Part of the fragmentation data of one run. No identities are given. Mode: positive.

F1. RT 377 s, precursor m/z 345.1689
Mass,abundance
150.1280,3
219.1022,3
225.1277,3
231.1022,3
243.1383,4
245.1178,3
257.1165,3
257.1523,5
259.1317,17
261.1116,4
267.1378,4
271.1681,4
285.1144,4
285.1493,19
287.1267,67
299.1627,6
303.1572,13
313.1134,3
327.1263,3
327.1606,8
327.2070,37
345.1718,100

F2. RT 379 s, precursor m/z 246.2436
Mass,abundance
106.0859,1
222.0458,1
228.2321,1
246.2420,100

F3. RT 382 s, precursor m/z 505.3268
Mass,abundance
371.2737,1
389.2789,11
446.2474,2
469.3042,10
487.1389,1
487.2272,3
487.2554,3
487.3152,100
505.3288,81

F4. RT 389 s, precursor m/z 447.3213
Mass,abundance
86.0961,1
107.0856,1
114.0907,3
138.0908,1
145.1331,11
161.0956,1
161.1315,2
170.1174,7
178.1216,1
184.1328,12
203.1435,3
205.1579,1
208.1333,2
210.1483,5
226.1428,2
228.1585,1
231.1381,1
236.1644,1
359.2190,1
429.3102,32
430.2928,3
447.3250,100

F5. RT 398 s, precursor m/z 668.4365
Mass,abundance
88.0388,12
99.0797,15
111.0801,8
121.1008,7
125.0958,7
137.0957,8
155.1065,17
175.1477,9
185.1170,8
211.1319,13
257.1384,7
279.1599,8
280.1897,16
298.2003,83
337.1998,9
376.2848,7
394.2939,10
614.4041,10
624.4503,7
632.4166,14
650.4233,46
668.4391,100

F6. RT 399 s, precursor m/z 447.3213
Mass,abundance
84.0808,1
107.0857,1
138.0913,1
150.1284,1
170.1168,6
184.1327,14
185.1325,1
187.1482,1
191.1437,1
203.1418,3
205.1593,1
208.1328,2
210.1481,5
222.1489,1
226.1435,2
228.1592,1
238.1808,1
260.2010,2
429.3100,25
430.2942,2
431.9971,1
447.3227,100

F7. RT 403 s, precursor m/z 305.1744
Mass,abundance
151.0747,6
173.0957,6
203.1060,5
205.1213,5
217.1213,5
227.1060,4
227.1422,4
231.1005,6
231.1363,4
245.0793,5
245.1159,13
245.1524,13
247.1318,11
259.1306,5
259.1687,9
263.1623,6
269.1523,5
273.1089,5
277.1783,8
287.1311,5
287.1631,37
305.1762,100

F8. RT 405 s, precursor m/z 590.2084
Mass,abundance
122.0960,2
136.1116,24
137.1151,3
166.1222,4
167.1257,2
178.1222,2
196.1006,1
196.1104,2
196.1328,100
197.1361,16
198.1379,1
590.2036,3

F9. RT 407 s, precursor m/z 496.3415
Mass,abundance
55.0200,15
55.0351,28
125.8799,16
140.8137,13
145.8233,12
181.9538,15
182.1533,100
191.0931,14
240.8035,13
246.0194,13
285.8275,14
408.1312,12
444.4301,12
475.4012,14
477.3128,27
478.3185,20
478.6991,13

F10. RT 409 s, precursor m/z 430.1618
Mass,abundance
52.0195,34
56.0376,33
64.0811,40
94.0790,36
122.0441,41
217.0930,59
352.1240,39
392.2312,57
394.1800,100
394.2385,68

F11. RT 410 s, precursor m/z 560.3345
Mass,abundance
60.0061,2
60.0197,2
62.0891,2
74.9603,2
90.1170,3
156.1019,5
201.0379,3
207.0734,2
212.9682,2
219.2661,3
244.1620,2
248.0007,2
402.0678,3
435.8004,2
456.0121,2
482.6923,2
486.2949,14
524.3145,6
542.3209,19
560.3325,100

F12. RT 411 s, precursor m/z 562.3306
Mass,abundance
102.0545,1
154.1225,1
156.1016,6
157.1046,1
452.2733,1
470.2844,3
471.2853,1
487.3008,2
488.2943,14
489.2962,3
508.2990,1
525.3138,1
526.3106,5
527.3134,2
543.3251,2
544.3213,18
545.3245,5
562.3317,100

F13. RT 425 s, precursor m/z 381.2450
Mass,abundance
85.0607,6
87.0213,6
88.8955,5
139.1112,6
177.1270,9
237.0318,6
237.7760,6
314.1967,6
351.9246,7
381.2453,100

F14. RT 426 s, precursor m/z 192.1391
Mass,abundance
100.0749,1
119.0485,21
160.0500,2
192.1371,100

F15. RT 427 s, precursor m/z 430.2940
Mass,abundance
81.0330,5
93.0695,5
95.0486,11
95.0852,4
96.0801,80
107.0847,6
109.0640,12
109.1004,8
112.0750,56
121.0639,9
121.1003,7
124.0752,6
126.0905,9
135.0793,8
135.1161,5
142.0855,6
147.1161,4
161.1318,4
336.2546,4
394.2778,4
412.2816,8
430.2961,100

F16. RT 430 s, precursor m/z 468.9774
Mass,abundance
169.0130,6
170.0163,1
174.0673,13
175.0748,5
176.0788,1
186.0157,2
300.9715,1
324.0626,1
326.9508,1
342.0726,1
468.9772,100

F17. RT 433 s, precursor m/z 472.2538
Mass,abundance
78.0259,54
256.0860,53
256.2527,56
274.6951,63
274.7292,53
295.3472,57
297.1824,59
305.7725,58
326.1185,53
351.8969,58
397.1607,55
427.2094,100

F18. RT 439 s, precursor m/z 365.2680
Mass,abundance
347.2576,3
348.2577,1
365.2663,100

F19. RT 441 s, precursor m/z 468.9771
Mass,abundance
169.0127,6
174.0670,12
175.0746,5
176.0782,1
186.0153,2
300.9711,1
324.0619,1
326.9504,1
342.0720,1
468.9763,100

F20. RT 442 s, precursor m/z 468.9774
Mass,abundance
169.0126,5
174.0669,11
175.0746,4
176.0779,1
186.0152,1
300.9709,1
326.9501,1
342.0721,1
468.9761,100

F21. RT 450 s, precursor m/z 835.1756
Mass,abundance
93.0703,5
95.0849,3
109.9235,4
152.0116,3
152.0425,4
184.0734,4
276.8013,3
283.0405,17
288.9666,4
297.0568,18
301.0529,30
413.0680,24
427.0831,60
431.0782,71
517.6891,3
543.0967,10
557.1093,100
561.1042,65
687.1354,28
691.1404,12
737.7181,3
835.1703,46

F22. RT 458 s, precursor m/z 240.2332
Mass,abundance
183.1738,1
212.1167,1
225.0919,1
240.2314,100

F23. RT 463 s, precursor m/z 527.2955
Mass,abundance
69.0055,1
70.0415,1
84.9839,1
149.8504,1
163.1086,1
199.1101,1
255.0972,1
256.1028,1
269.1116,2
300.0937,3
315.1177,49
324.2823,1
328.1270,1
333.1274,3
343.1489,8
389.3184,1
527.2974,100

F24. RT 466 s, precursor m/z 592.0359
Mass,abundance
96.0803,5
110.0961,2
204.1368,2
210.1041,2
240.1142,3
258.1248,26
260.1207,4
336.1277,2
336.1701,2
354.1368,6
356.1343,2
372.1479,100
373.1510,2
374.1450,42
411.9780,4
429.9901,4
452.0729,3
454.0710,7
519.3124,2
556.0651,4
574.0228,7
592.0347,58

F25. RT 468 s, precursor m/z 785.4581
Mass,abundance
91.0051,5
96.9456,6
248.7952,6
273.8775,6
282.1246,7
341.1311,6
348.7350,6
419.6895,7
526.3522,7
536.6598,6
720.7285,10
725.4497,16
730.0449,6
785.4672,100

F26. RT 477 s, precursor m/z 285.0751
Mass,abundance
157.1007,1
183.1159,1
197.1323,1
211.1116,1
211.1474,1
225.0908,1
225.1271,2
225.1628,1
229.1213,1
239.1066,1
239.1424,1
239.1774,1
243.0990,1
243.1372,1
253.0854,1
253.1228,1
257.1146,1
257.1522,1
267.1375,1
267.1734,1
271.0727,1
285.0724,100

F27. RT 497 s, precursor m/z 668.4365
Mass,abundance
88.0388,7
111.0793,4
155.1062,9
167.1051,5
175.1471,5
185.1159,4
211.1321,4
211.1680,5
280.1892,11
296.2212,6
298.2003,29
314.2305,9
337.2000,6
338.2313,7
356.2423,14
376.2820,5
596.3934,4
606.4387,5
624.4444,7
632.4141,11
650.4235,41
668.4384,100

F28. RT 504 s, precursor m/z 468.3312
Mass,abundance
50.0209,1
51.9115,2
52.0223,3
52.0368,5
121.1013,1
144.1023,1
190.1590,1
236.1486,3
244.1455,23
245.1492,6
246.1422,9
395.1522,1
396.1434,3
413.2191,1
414.2149,2
432.1813,1
432.2758,1
449.1950,11
450.1022,1
450.1891,30
451.1959,2
468.3306,100

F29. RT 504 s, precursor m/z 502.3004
Mass,abundance
52.0531,41
69.8819,40
80.9050,46
95.0850,94
112.1113,51
135.1162,51
147.1157,51
167.2135,47
180.1014,100
274.9326,49
290.2744,50
404.8735,54
407.0752,52
464.3447,71
469.1892,56
483.3666,92
494.3258,57

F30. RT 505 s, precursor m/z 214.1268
Mass,abundance
57.0696,3
71.0852,7
102.0004,74
103.0039,2
173.0965,1
187.1106,1
214.1257,100

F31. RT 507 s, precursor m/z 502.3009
Mass,abundance
82.0644,58
99.0430,47
112.1109,58
135.0794,51
149.0965,54
175.1118,39
177.0906,38
186.9857,45
210.1857,46
212.1193,45
214.1166,68
233.1527,37
244.1454,100
246.1415,76
312.2908,59
361.1724,54
362.1818,85
440.2816,88
466.3152,64
470.2179,90
484.1325,56
484.3142,80

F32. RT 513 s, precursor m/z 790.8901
Mass,abundance
121.0277,1
385.9878,1
386.0152,2
386.0346,1
386.0774,100
387.0184,1
387.0807,47
512.9819,5
513.9844,1
542.9551,2
543.9604,1
628.8575,3
663.9850,5
664.9856,3
670.8677,1
672.8466,3
790.8878,12

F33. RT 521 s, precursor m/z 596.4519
Mass,abundance
111.0800,3
147.1168,2
156.1014,20
175.1467,2
198.1495,3
237.1849,3
252.1945,2
266.2112,4
267.2309,2
284.2209,8
294.2054,7
295.2267,4
312.2159,32
324.2515,3
500.4104,6
518.4160,7
536.4335,3
542.4194,13
560.3591,4
560.4291,56
578.4399,86
596.4537,100

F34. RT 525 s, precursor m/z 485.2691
Mass,abundance
53.9167,10
71.0856,1
85.1009,2
95.0856,2
110.0959,1
121.0680,1
139.0150,21
177.0305,2
195.0418,2
201.0337,3
211.2045,2
213.0515,8
285.2415,100
346.2445,1
405.2388,6
448.3036,3
449.3087,9
479.9956,2

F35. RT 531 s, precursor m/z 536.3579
Mass,abundance
86.0958,2
104.1063,71
132.1013,20
252.1439,1
536.3557,100

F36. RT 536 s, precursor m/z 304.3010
Mass,abundance
91.0537,5
212.2366,10
304.2988,100

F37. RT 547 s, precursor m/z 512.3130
Mass,abundance
52.9263,5
55.0177,1
56.9231,5
97.0643,2
100.1117,5
144.1017,1
200.1277,5
254.1145,5
373.2725,14
476.2135,1
476.3357,99
504.0014,1
512.3124,100

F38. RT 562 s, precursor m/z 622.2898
Mass,abundance
51.9003,2
61.0613,1
99.8621,2
118.1114,2
141.0620,2
145.8759,2
156.1014,2
222.0281,1
260.7785,2
282.8372,1
432.2653,6
450.2725,2
451.8480,2
475.5794,2
488.2922,5
506.3029,20
524.3115,100
530.2439,2
542.3223,2
586.2643,6
604.2801,11
622.2871,45

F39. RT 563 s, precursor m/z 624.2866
Mass,abundance
156.1014,6
397.2211,2
433.2721,2
434.2647,2
451.2841,2
452.2742,1
488.3401,1
489.2879,2
490.2930,2
507.3042,13
508.3003,12
524.3078,2
525.3151,100
526.3101,92
527.3186,2
532.2422,2
543.3301,1
587.2767,2
588.2690,3
605.2780,6
606.2783,6
624.2837,32

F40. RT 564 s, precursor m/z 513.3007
Mass,abundance
57.0329,1
71.0851,1
81.0691,1
83.0848,1
95.0851,2
109.1007,2
119.0845,1
121.0671,1
123.1158,1
139.0149,21
177.0308,3
184.0729,6
185.0769,1
187.1104,1
195.0407,2
201.0338,3
213.0515,10
239.2361,1
313.2727,100
433.2708,5
495.2693,1
513.3043,30

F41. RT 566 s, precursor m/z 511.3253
Mass,abundance
93.0698,70
95.0492,90
107.0856,99
109.0648,64
109.1011,80
119.0854,61
121.1010,72
123.0806,70
133.1013,100
135.0806,73
145.1017,97
147.1169,66
149.0964,76
159.0805,67
159.1168,66
161.1324,60
163.1118,78
165.0912,59
187.1121,59
211.1123,63
231.1389,69
493.3050,59

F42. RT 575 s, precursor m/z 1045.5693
Mass,abundance
68.9828,5
90.9109,6
97.0078,7
174.1558,6
263.8226,6
264.0242,7
301.9530,8
372.0414,6
406.8300,6
428.3474,6
592.3680,10
633.9232,7
686.4418,6
771.4363,8
805.4034,6
881.1295,8
977.5303,8
995.5326,35
1013.5407,100

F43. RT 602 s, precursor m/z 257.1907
Mass,abundance
173.1315,3
197.1326,3
242.1080,3
257.1887,100

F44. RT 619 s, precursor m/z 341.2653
Mass,abundance
90.0542,1
107.0845,1
133.1007,2
135.1155,1
145.1005,1
147.1156,1
173.1316,1
183.1155,1
185.1308,1
199.1108,1
239.1414,2
263.1772,1
267.1730,2
281.1526,2
281.1889,2
291.2308,1
299.2352,1
309.1840,2
309.2192,2
323.2004,2
323.2358,2
341.2675,100

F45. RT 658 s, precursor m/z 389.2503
Mass,abundance
81.0696,9
93.0695,6
95.0852,9
109.1005,11
119.0849,12
121.1007,14
123.1165,9
131.0850,7
133.1008,8
143.0857,7
145.1004,9
147.0796,14
149.0959,6
157.1011,9
161.1326,7
171.1168,9
173.0963,7
199.1487,6
249.1636,10
383.9964,11
385.0034,7
389.2483,100

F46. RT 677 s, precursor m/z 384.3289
Mass,abundance
58.9844,6
60.0026,6
104.9581,6
113.0747,7
150.1165,6
169.0447,7
189.8185,6
239.2803,7
264.1067,6
323.9214,7
369.2219,7
384.3288,100

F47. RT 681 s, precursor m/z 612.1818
Mass,abundance
91.0568,39
114.0728,15
167.0549,30
239.0941,61
240.0948,17
241.0911,25
285.0081,18
287.0114,11
299.0606,38
300.0613,16
301.0582,33
303.0191,12
305.0193,9
346.9731,8
355.0687,55
356.0692,39
357.0666,100
373.0787,15
374.0800,9
375.0773,26
417.0337,8
420.9917,18

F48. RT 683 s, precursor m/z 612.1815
Mass,abundance
91.0568,42
114.0727,17
167.0549,32
239.0940,58
240.0951,18
241.0913,27
268.9767,10
285.0079,15
287.0125,10
299.0600,32
300.0610,15
301.0585,34
303.0177,12
305.0180,13
355.0687,58
356.0689,36
357.0663,100
373.0779,15
374.0780,12
375.0766,28
417.0362,10
420.9918,22

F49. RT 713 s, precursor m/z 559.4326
Mass,abundance
71.0923,1
76.9735,1
88.0021,1
101.9992,1
115.9952,1
133.0995,2
139.8735,1
149.0939,1
229.7638,1
256.9317,1
299.0913,1
300.1996,1
311.7624,1
325.0578,1
331.8576,1
361.2850,1
365.3010,44
409.0785,1
474.9539,1
486.0047,1
501.2466,9
559.4327,100

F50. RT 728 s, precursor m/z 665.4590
Mass,abundance
68.0141,1
126.9240,2
176.0641,1
371.7702,1
384.1442,2
406.1569,1
428.3766,1
439.2036,4
440.2057,16
441.2066,14
495.2616,15
496.2671,74
497.2704,100
552.3289,25
553.3331,56
608.3998,3
609.3909,8

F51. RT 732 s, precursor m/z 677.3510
Mass,abundance
57.0117,2
86.9115,2
102.8827,2
104.8674,2
172.0522,2
191.8065,2
314.3319,2
557.4051,4
607.5055,2
677.3494,100

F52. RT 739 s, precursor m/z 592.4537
Mass,abundance
202.2525,3
248.2076,3
299.1467,3
334.2345,46
352.2533,8
384.4196,3
460.1431,3
567.4965,3
592.4531,100

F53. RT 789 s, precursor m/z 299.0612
Mass,abundance
82.0901,4
88.9068,4
93.8850,4
101.1027,4
122.9928,4
130.0510,4
145.9064,4
151.8272,4
188.8490,4
194.7832,4
209.1142,4
218.7776,4
282.2780,100

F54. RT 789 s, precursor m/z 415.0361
Mass,abundance
66.9764,1
73.0463,4
78.0764,1
80.8786,1
91.0567,52
102.1078,1
102.8637,1
109.0669,2
114.0727,22
119.0847,11
122.8325,1
149.9307,1
326.9635,5
329.7330,1
344.7193,2
344.9424,2
344.9747,100
357.1487,1
362.9843,9
367.9924,13
399.0076,2
415.0327,23

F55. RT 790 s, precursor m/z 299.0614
Mass,abundance
56.9154,3
72.9402,3
91.1208,4
119.9277,4
162.9971,6
174.1789,4
219.8074,3
267.1818,4
277.9706,4
282.2782,100

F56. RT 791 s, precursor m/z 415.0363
Mass,abundance
73.0464,3
75.0729,2
91.0569,46
109.0676,3
112.0670,2
114.0728,16
119.0850,17
119.1012,2
127.1311,2
205.0467,3
216.9600,2
276.1798,2
281.1564,2
326.9690,7
344.9753,100
362.9856,9
367.9929,12
415.0313,22

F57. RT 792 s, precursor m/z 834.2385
Mass,abundance
91.0567,22
114.0732,15
149.0448,14
167.0545,63
225.0435,16
239.0938,95
240.0956,26
241.0922,17
285.0095,17
299.0604,100
300.0597,40
301.0583,43
303.0202,15
344.9783,14
355.0689,85
356.0688,51
357.0667,47
359.0255,40
360.0302,21
361.0251,33
373.0793,29
375.0799,19

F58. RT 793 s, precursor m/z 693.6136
Mass,abundance
69.0440,5
77.0668,4
99.1390,2
119.8570,2
142.9370,2
145.0567,2
171.0132,4
190.9371,2
222.0711,2
260.9698,2
430.0691,2
439.3134,16
577.2938,2
675.5997,37
676.6050,12
677.5880,4
693.6116,100

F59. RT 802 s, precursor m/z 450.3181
Mass,abundance
50.0351,5
58.0264,2
61.0924,2
108.9153,2
111.9048,2
128.0588,2
182.8570,2
202.9626,2
224.8994,2
358.3058,17
359.9634,2
360.3221,100
372.0229,2
376.2790,2
376.3228,3
404.3161,8
442.1644,2
450.3168,95

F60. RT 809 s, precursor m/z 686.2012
Mass,abundance
91.0568,39
114.0726,14
149.0442,7
167.0549,35
225.0423,24
227.0411,8
239.0941,44
240.0944,14
241.0911,18
285.0093,7
299.0609,23
300.0607,8
301.0580,14
355.0688,22
356.0698,13
357.0668,26
359.0269,84
360.0274,48
361.0250,100
375.0766,7
420.9926,8
431.0853,13

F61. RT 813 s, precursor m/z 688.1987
Mass,abundance
91.0567,33
93.0534,9
114.0728,13
167.0544,28
169.0514,11
225.0427,13
227.0388,16
239.0936,33
240.0944,16
241.0907,33
300.0617,8
301.0593,14
355.0695,9
356.0695,10
357.0661,23
358.0674,14
359.0279,34
360.0275,35
361.0247,100
362.0250,44
363.0230,39
431.0850,10

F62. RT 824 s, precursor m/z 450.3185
Mass,abundance
50.0346,4
66.0154,2
136.9963,2
358.3052,17
360.3220,100
376.3175,4
404.3114,8
450.3171,90

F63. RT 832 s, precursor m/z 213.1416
Mass,abundance
97.0865,1
129.0473,1
145.0421,7
147.0215,1
151.9273,1
179.1001,1
195.1305,8
197.1098,4
213.1409,100

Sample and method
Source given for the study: environmental samples
Mass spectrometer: LTQ Orbitrap Elite
Study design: Marine dissolved organic matter was collected from a pier over a diel cycle in 2022 and profiled by non-targeted LC-MS/MS in positive mode.
Setting: coastal pier, diel sampling
Method: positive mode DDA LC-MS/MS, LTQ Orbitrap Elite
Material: seawater dissolved organic matter
Extract: PPL solid-phase extraction
Project: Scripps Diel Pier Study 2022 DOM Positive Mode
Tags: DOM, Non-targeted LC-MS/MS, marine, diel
